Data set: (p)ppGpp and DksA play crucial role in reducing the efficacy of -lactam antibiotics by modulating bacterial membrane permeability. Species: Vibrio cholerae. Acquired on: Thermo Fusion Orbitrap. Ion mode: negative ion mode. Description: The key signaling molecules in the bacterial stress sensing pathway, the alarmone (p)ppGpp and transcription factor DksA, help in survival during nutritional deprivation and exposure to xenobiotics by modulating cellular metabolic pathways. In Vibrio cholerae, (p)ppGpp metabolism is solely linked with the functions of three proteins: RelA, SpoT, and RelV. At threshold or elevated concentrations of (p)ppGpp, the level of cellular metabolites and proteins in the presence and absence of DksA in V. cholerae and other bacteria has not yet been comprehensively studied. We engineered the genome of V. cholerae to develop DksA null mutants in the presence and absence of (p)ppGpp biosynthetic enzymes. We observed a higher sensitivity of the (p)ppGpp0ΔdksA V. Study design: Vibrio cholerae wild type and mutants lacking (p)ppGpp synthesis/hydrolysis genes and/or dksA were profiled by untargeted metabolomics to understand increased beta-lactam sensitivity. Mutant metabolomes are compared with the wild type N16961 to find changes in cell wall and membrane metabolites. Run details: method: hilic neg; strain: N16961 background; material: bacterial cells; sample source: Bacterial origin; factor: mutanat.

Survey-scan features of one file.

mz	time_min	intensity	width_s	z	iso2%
447.7699	3.74	7.6e3	28	-	-
301.0917	3.74	5.5e3	19	-	-
301.9911	3.74	5.1e3	21	-	-
250.9939	3.74	4.6e3	25	-	-
266.0897	3.77	1.2e4	37	-	-
209.9978	3.77	9.4e3	23	-	-
558.8664	3.77	8.1e3	23	-	-
169.8770	3.77	7.1e3	34	-	-
298.9109	3.77	6.9e3	23	-	-
360.9032	3.77	6.5e3	21	-	-
196.0476	3.77	6.0e3	25	-	-
445.7726	3.77	6.0e3	25	-	-
374.8019	3.77	5.1e3	12	-	-
691.5674	3.77	5.1e3	19	-	-
431.7961	3.77	4.9e3	14	-	-
557.6790	3.77	4.4e3	18	-	-
207.1391	3.77	4.4e3	58	-	-
188.0158	3.80	3.7e4	28	-	-
151.0389	3.80	3.0e4	28	-	-
243.9776	3.80	2.0e4	28	-	-
261.9486	3.80	1.7e4	30	-	-
560.8636	3.80	9.7e3	25	-	-
107.0361	3.80	8.5e3	25	-	-
232.0453	3.80	7.7e3	28	-	-
331.9807	3.80	7.1e3	25	-	-
707.5417	3.80	6.1e3	28	-	-
710.7261	3.80	5.2e3	23	-	-
449.7673	3.80	5.1e3	23	-	-
636.7936	3.80	4.4e3	12	-	-
245.9746	3.83	1.4e4	23	-	-
317.9650	3.83	1.2e4	27	-	-
301.9020	3.83	8.7e3	27	-	-
301.9363	3.83	8.0e3	27	-	-
213.0378	3.83	7.2e3	27	-	-
303.9333	3.83	7.1e3	25	-	-
284.8954	3.83	6.7e3	78	-	-
321.9519	3.83	5.4e3	21	-	-
375.8347	3.83	4.7e3	14	-	-
150.0195	3.83	4.3e3	14	-	-
234.0036	3.86	4.3e4	28	-	-
319.9073	3.86	3.3e4	28	-	-
259.9515	3.86	2.5e4	30	-	-
307.9362	3.86	2.3e4	27	1	40
208.0008	3.86	2.1e4	30	-	-
337.8785	3.86	2.0e4	30	-	-
218.0296	3.86	1.3e4	27	-	-
283.9306	3.86	1.0e4	28	-	-
182.0319	3.86	9.3e3	30	-	-
339.0476	3.86	7.7e3	21	-	-
562.8605	3.86	7.3e3	21	-	-
336.1586	3.86	6.6e3	7	-	-
521.7024	3.86	6.1e3	27	-	-
634.7962	3.86	6.0e3	21	-	-
85.0041	3.86	5.9e3	149	-	-
709.5386	3.86	5.7e3	18	-	-
631.6117	3.86	4.6e3	16	-	-
404.9523	3.86	4.4e3	14	-	-
299.9046	3.89	3.7e4	30	-	-
317.9102	3.89	2.6e4	28	-	-
181.0479	3.89	2.4e4	30	-	-
225.9718	3.89	2.2e4	28	-	-
281.9335	3.89	1.9e4	27	-	-
130.9573	3.89	1.3e4	110	-	-
208.0477	3.89	1.1e4	28	-	-
371.8401	3.89	9.2e3	28	-	-
252.9888	3.89	7.0e3	48	-	-
149.0454	3.89	6.6e3	27	-	-
185.0819	3.89	6.0e3	25	-	-
559.6765	3.89	4.6e3	11	-	-
362.9004	3.89	4.5e3	21	-	-
544.8894	3.89	4.4e3	23	-	-
161.0454	3.92	1.6e4	76	-	-
686.5220	3.92	5.4e3	27	-	-
343.0002	3.92	5.1e3	108	-	-
166.0369	3.92	4.8e3	21	-	-
240.9524	3.92	4.5e3	16	-	-
180.0162	3.95	1.4e4	27	-	-
166.9960	3.95	1.0e4	19	-	-
108.0215	3.95	8.2e3	121	-	-
220.9440	3.95	8.2e3	28	-	-
316.8587	3.95	8.2e3	46	-	-
113.0606	3.95	5.8e3	53	-	-
102.0640	3.95	5.2e3	60	-	-
280.9475	3.95	5.0e3	19	-	-
216.0878	3.95	4.8e3	9	-	-
330.8356	3.98	3.2e4	35	-	-
120.9276	3.98	2.4e4	115	-	-
314.8616	3.98	1.5e4	28	-	-
154.0369	3.98	8.9e3	124	-	-
302.8668	3.98	6.7e3	82	-	-
144.0665	3.98	5.7e3	27	-	-
338.6890	3.98	5.6e3	119	-	-
551.1058	3.98	5.4e3	11	-	-
344.7233	3.98	5.0e3	19	-	-
468.2476	3.98	4.8e3	51	-	-
309.1708	3.98	4.3e3	9	-	-
137.0355	4.01	4.4e4	11	-	-
482.6953	4.01	9.7e3	32	-	-
366.9477	4.01	8.0e3	18	-	-
237.0149	4.01	5.8e3	23	-	-
408.9466	4.01	5.7e3	122	-	-
328.9919	4.01	5.6e3	21	-	-
357.8545	4.01	4.9e3	16	-	-
258.9001	4.04	2.2e4	32	-	-
406.7653	4.04	2.0e4	28	-	-
390.7913	4.04	1.2e4	25	-	-
480.6979	4.04	1.2e4	27	-	-
248.9734	4.04	9.0e3	206	-	-
145.9496	4.04	7.8e3	69	-	-
334.8303	4.04	7.0e3	37	-	-
283.9219	4.04	5.4e3	21	-	-
85.9994	4.04	5.1e3	55	-	-
762.4517	4.04	4.9e3	18	-	-
180.0594	4.07	2.2e4	51	-	-
218.9469	4.07	2.1e4	41	-	-
227.9368	4.07	2.0e4	27	-	-
388.7941	4.07	1.1e4	27	-	-
513.1496	4.07	9.8e3	25	-	-
556.6278	4.07	9.7e3	32	-	-
266.9318	4.07	9.0e3	30	-	-
612.5893	4.07	6.4e3	23	-	-
245.9659	4.07	5.4e3	14	-	-
552.6332	4.07	4.5e3	18	-	-
125.9287	4.07	4.3e3	12	-	-
356.7416	4.07	4.3e3	9	-	-
182.9701	4.10	2.6e4	39	-	-
240.9289	4.10	1.7e4	32	-	-
478.7005	4.10	1.2e4	18	-	-
164.8393	4.10	9.3e3	14	-	-
464.7237	4.10	8.9e3	32	-	-
554.6307	4.10	8.8e3	30	-	-
278.8221	4.10	8.1e3	85	-	-
202.9729	4.10	7.3e3	30	-	-
270.7906	4.10	6.0e3	66	-	-
229.9919	4.10	5.9e3	21	-	-
364.7731	4.10	5.1e3	27	-	-
332.8327	4.13	2.7e4	30	-	-
404.7680	4.13	1.5e4	30	-	-
266.7961	4.13	1.1e4	83	-	-
538.6564	4.13	7.8e3	30	-	-
478.5651	4.13	7.6e3	92	-	-
242.9260	4.13	6.3e3	32	-	-
614.5862	4.13	6.2e3	23	-	-
264.0339	4.13	5.3e3	12	-	-
276.8640	4.13	5.2e3	58	-	-
343.7421	4.13	5.1e3	96	-	-
433.6486	4.13	5.0e3	25	-	-
493.6046	4.13	4.6e3	21	-	-
136.8630	4.13	4.5e3	18	-	-
285.2712	4.13	4.4e3	43	-	-
180.0527	4.13	4.3e3	23	-	-
104.9537	4.16	9.4e3	85	-	-
408.7626	4.16	9.2e3	27	-	-
342.7259	4.16	8.8e3	55	-	-
166.9961	4.16	8.5e3	14	-	-
462.7268	4.16	6.9e3	25	-	-
340.7286	4.16	5.9e3	41	-	-
466.7212	4.16	5.5e3	23	-	-
462.5909	4.16	5.3e3	12	-	-
688.5193	4.16	5.0e3	25	-	-
291.0275	4.16	4.3e3	11	-	-
242.7903	4.19	2.3e4	137	-	-
159.0662	4.19	9.5e3	21	-	-
292.8378	4.19	9.2e3	92	-	-
242.0784	4.19	9.1e3	28	-	-
115.9205	4.19	9.0e3	87	-	-
302.7462	4.19	8.5e3	84	-	-
764.3135	4.19	7.1e3	41	-	-
216.9078	4.19	6.3e3	114	-	-
628.5632	4.19	6.2e3	21	-	-
274.8666	4.19	6.1e3	96	-	-
209.8535	4.19	5.1e3	74	-	-
160.9354	4.19	5.0e3	30	-	-
102.9566	4.22	2.6e4	92	-	-
146.9658	4.22	2.2e4	82	-	-
268.7933	4.22	1.2e4	71	-	-
290.8406	4.22	1.1e4	83	-	-
468.5825	4.22	9.3e3	80	-	-
164.8392	4.22	8.6e3	9	-	-
278.0552	4.22	5.8e3	27	-	-
630.5603	4.22	5.8e3	28	-	-
187.0379	4.22	5.4e3	21	-	-
352.7548	4.22	5.1e3	32	-	-
374.8020	4.25	6.9e3	41	-	-
509.5786	4.25	6.0e3	57	-	-
159.1025	4.25	5.1e3	64	-	-
314.7259	4.28	2.5e4	123	-	-
480.5622	4.28	2.0e4	76	-	-
416.8475	4.28	6.6e3	50	-	-
507.5811	4.28	6.3e3	35	-	-
173.0042	4.28	5.7e3	94	-	-
250.8221	4.28	5.6e3	51	-	-
710.3496	4.28	4.8e3	12	-	-
690.3808	4.31	1.4e4	85	-	-
300.8693	4.31	1.3e4	112	-	-
200.0564	4.31	1.2e4	12	-	-
151.0611	4.31	1.1e4	30	-	-
404.6325	4.31	1.1e4	73	-	-
630.4248	4.31	7.7e3	78	-	-
310.8982	4.31	7.1e3	69	-	-
324.9138	4.31	6.8e3	146	-	-
384.8307	4.31	6.6e3	66	-	-
386.6665	4.31	5.3e3	35	-	-
695.4852	4.31	4.7e3	7	-	-
341.7449	4.31	4.7e3	35	-	-
719.4873	4.33	2.7e4	7	-	-
244.0658	4.33	9.2e3	23	-	-
708.3521	4.33	6.9e3	99	-	-
229.1195	4.36	3.6e4	9	-	-
320.7175	4.36	1.3e4	94	-	-
614.4510	4.36	9.4e3	62	-	-
329.0048	4.36	6.1e3	18	-	-
254.9680	4.36	5.3e3	58	-	-
252.8192	4.36	5.2e3	51	-	-
240.9524	4.36	4.6e3	35	-	-
218.0065	4.36	4.5e3	18	-	-
112.9855	4.39	3.0e4	165	-	-
259.8163	4.39	2.0e4	44	-	-
320.9731	4.39	1.4e4	19	-	-
542.7711	4.39	9.2e3	19	-	-
343.0203	4.39	6.9e3	18	-	-
153.0304	4.39	6.9e3	50	-	-
376.9345	4.39	5.2e3	14	-	-
544.7685	4.39	4.6e3	14	-	-
452.8644	4.39	4.6e3	7	-	-
117.0555	4.39	4.5e3	34	-	-
103.0399	4.39	4.3e3	12	-	-
394.9056	4.42	1.3e4	19	-	-
262.7589	4.42	1.1e4	121	-	-
468.8384	4.42	1.0e4	19	-	-
303.0020	4.42	1.0e4	21	-	-
164.8393	4.42	9.1e3	21	-	-
692.3781	4.42	9.0e3	87	-	-
686.3868	4.42	7.8e3	62	-	-
326.7519	4.42	6.3e3	39	-	-
618.4455	4.42	6.1e3	85	-	-
189.0405	4.42	6.0e3	12	-	-
524.5442	4.42	5.8e3	37	-	-
350.7965	4.42	5.7e3	44	-	-
396.9025	4.42	5.5e3	16	-	-
345.9950	4.42	5.5e3	12	-	-
376.7993	4.42	5.4e3	76	-	-
694.3752	4.42	5.4e3	18	-	-
450.8671	4.42	5.3e3	9	-	-
540.7737	4.42	5.0e3	14	-	-
374.6814	4.42	4.9e3	55	-	-
119.0249	4.42	4.6e3	25	-	-
384.8834	4.42	4.3e3	7	-	-
100.9335	4.42	4.3e3	19	-	-
719.4875	4.45	4.5e4	7	-	-
318.9759	4.45	3.6e4	19	-	-
392.9085	4.45	1.7e4	19	-	-
106.0409	4.45	1.2e4	105	-	-
185.9939	4.45	1.0e4	7	-	-
466.8411	4.45	1.0e4	19	-	-
538.5211	4.45	9.4e3	44	-	-
470.8356	4.45	6.2e3	14	-	-
660.4606	4.45	5.7e3	34	-	-
127.0147	4.45	5.1e3	64	-	-
627.2812	4.48	2.2e4	11	2	-
484.5568	4.48	1.5e4	103	-	-
201.9679	4.48	1.5e4	9	-	-
556.4921	4.48	1.4e4	82	-	-
294.1793	4.48	1.1e4	186	-	-
262.0489	4.48	7.9e3	30	-	-
124.0014	4.48	6.2e3	62	-	-
263.8896	4.48	6.1e3	75	-	-
226.9367	4.48	5.0e3	73	-	-
122.0246	4.51	4.2e4	62	-	-
363.1199	4.51	1.1e4	18	-	-
173.0818	4.51	8.6e3	11	-	-
248.0332	4.51	8.1e3	18	-	-
187.8610	4.51	4.5e3	39	-	-
614.2736	4.54	4.3e4	9	2	-
147.0450	4.54	9.9e3	27	-	-
298.7520	4.54	6.5e3	131	-	-
113.0606	4.54	5.9e3	44	-	-
267.2331	4.54	4.8e3	16	-	-
364.7732	4.54	4.8e3	23	-	-
390.6617	4.54	4.7e3	16	-	-
179.8418	4.54	4.5e3	12	-	-
144.0664	4.54	4.5e3	21	-	-
453.2285	4.54	4.4e3	39	-	-
613.2657	4.57	1.2e4	9	-	-
220.0827	4.57	1.2e4	35	-	-
238.0044	4.57	1.1e4	21	-	-
213.8798	4.57	6.2e3	55	-	-
283.0784	4.60	3.1e4	30	-	-
601.2659	4.60	9.2e3	7	-	-
429.9497	4.60	8.9e3	27	-	-
366.7704	4.60	6.9e3	78	-	-
222.0303	4.60	5.6e3	16	-	-
340.0433	4.63	9.0e3	27	-	-
469.9209	4.63	6.8e3	21	-	-
266.0885	4.63	5.8e3	25	-	-
121.0390	4.63	4.9e3	35	-	-
634.4194	4.63	4.7e3	43	-	-
974.1318	4.63	4.4e3	21	-	-
316.7230	4.66	4.1e4	126	-	-
260.7615	4.66	3.8e4	126	-	-
482.5595	4.66	2.3e4	53	-	-
228.0644	4.66	1.9e4	19	-	-
540.5179	4.66	1.5e4	75	-	-
300.7491	4.66	1.1e4	114	-	-
706.3547	4.66	1.0e4	82	-	-
704.3574	4.66	9.9e3	85	-	-
554.4949	4.66	9.8e3	66	-	-
503.8826	4.66	9.5e3	21	-	-
280.1040	4.66	7.6e3	44	-	-
560.4867	4.66	7.5e3	78	-	-
988.1083	4.66	6.0e3	46	-	-
170.0238	4.66	5.9e3	55	-	-
414.8503	4.66	4.9e3	27	-	-
356.7416	4.66	4.7e3	27	-	-
374.6872	4.66	4.6e3	19	-	-
356.0172	4.69	2.9e4	27	-	-
204.0199	4.69	2.1e4	28	-	-
345.0803	4.69	1.3e4	25	-	-
168.8575	4.69	9.5e3	96	-	-
188.0459	4.69	8.2e3	16	-	-
206.0170	4.69	7.1e3	25	-	-
125.0355	4.69	5.6e3	85	-	-
226.8164	4.69	5.3e3	19	-	-
439.9786	4.69	5.2e3	19	-	-
219.1755	4.69	4.9e3	37	-	-
112.0231	4.69	4.8e3	16	-	-
695.4857	4.69	4.7e3	14	-	-
102.0639	4.69	4.4e3	27	-	-
214.0487	4.72	1.8e4	27	-	-
244.7875	4.72	1.2e4	123	-	-
230.0671	4.72	8.4e3	21	-	-
198.0748	4.72	5.8e3	28	-	-
507.8769	4.72	5.2e3	18	-	-
194.9058	4.75	7.8e3	55	-	-
154.9751	4.75	6.0e3	7	-	-
212.0904	4.75	5.9e3	21	-	-
174.9779	4.78	3.5e4	11	-	-
273.0021	4.78	3.1e4	9	-	-
228.9078	4.78	2.8e4	12	-	-
257.0281	4.78	2.7e4	9	-	-
304.8378	4.78	1.8e4	11	-	-
378.7703	4.78	1.6e4	12	-	-
192.9489	4.78	1.5e4	12	-	-
201.9970	4.78	1.5e4	12	-	-
238.9367	4.78	1.5e4	14	-	-
526.6358	4.78	1.2e4	11	-	-
400.1112	4.78	1.2e4	12	-	-
217.9709	4.78	1.2e4	11	-	-
286.8666	4.78	1.2e4	12	-	-
288.8638	4.78	1.1e4	9	-	-
216.9446	4.78	1.1e4	11	-	-
510.6614	4.78	1.1e4	9	-	-
436.7289	4.78	1.1e4	9	-	-
454.7005	4.78	1.0e4	14	-	-
340.8145	4.78	1.0e4	11	-	-
450.7057	4.78	9.5e3	12	-	-
169.8771	4.78	8.7e3	46	-	-
586.5918	4.78	7.1e3	12	-	-
266.8819	4.78	5.5e3	9	-	-
302.8405	4.81	2.5e4	11	-	-
380.0616	4.81	1.6e4	27	-	-
277.8610	4.81	1.6e4	11	-	-
452.7030	4.81	1.5e4	14	-	-
338.1095	4.81	1.4e4	12	-	-
376.7732	4.81	1.4e4	12	-	-
279.8581	4.81	1.4e4	11	-	-
338.8173	4.81	1.1e4	11	-	-
212.9338	4.81	1.0e4	11	-	-
230.9051	4.81	9.3e3	11	-	-
176.9750	4.81	9.2e3	12	-	-
528.6330	4.81	9.2e3	14	-	-
235.9186	4.81	8.1e3	11	-	-
362.7965	4.81	8.0e3	14	-	-
264.8847	4.81	7.9e3	11	-	-
512.6588	4.81	7.8e3	14	-	-
438.7265	4.81	7.6e3	14	-	-
380.7680	4.81	7.0e3	11	-	-
312.8694	4.81	6.8e3	9	-	-
584.5945	4.81	6.2e3	7	-	-
508.6647	4.81	6.2e3	11	-	-
252.9523	4.81	6.0e3	11	-	-
414.7471	4.81	5.5e3	7	-	-
487.9085	4.81	4.5e3	11	-	-
358.0145	4.84	1.2e4	25	-	-
360.7991	4.84	1.1e4	14	-	-
225.1861	4.84	8.3e3	188	-	-
318.7202	4.87	3.1e4	126	-	-
164.8393	4.87	3.0e4	5	-	-
408.6269	4.87	2.7e4	117	-	-
391.9939	4.87	2.1e4	27	-	-
187.0724	4.87	2.0e4	7	-	-
336.6916	4.87	2.0e4	128	-	-
464.5876	4.87	1.9e4	21	-	-
466.5849	4.87	1.8e4	89	-	-
465.9264	4.87	1.6e4	25	-	-
467.9236	4.87	1.6e4	23	-	-
393.9910	4.87	1.5e4	28	-	-
412.0912	4.87	1.3e4	21	-	-
222.9681	4.87	1.3e4	91	-	-
394.6501	4.87	1.2e4	73	-	-
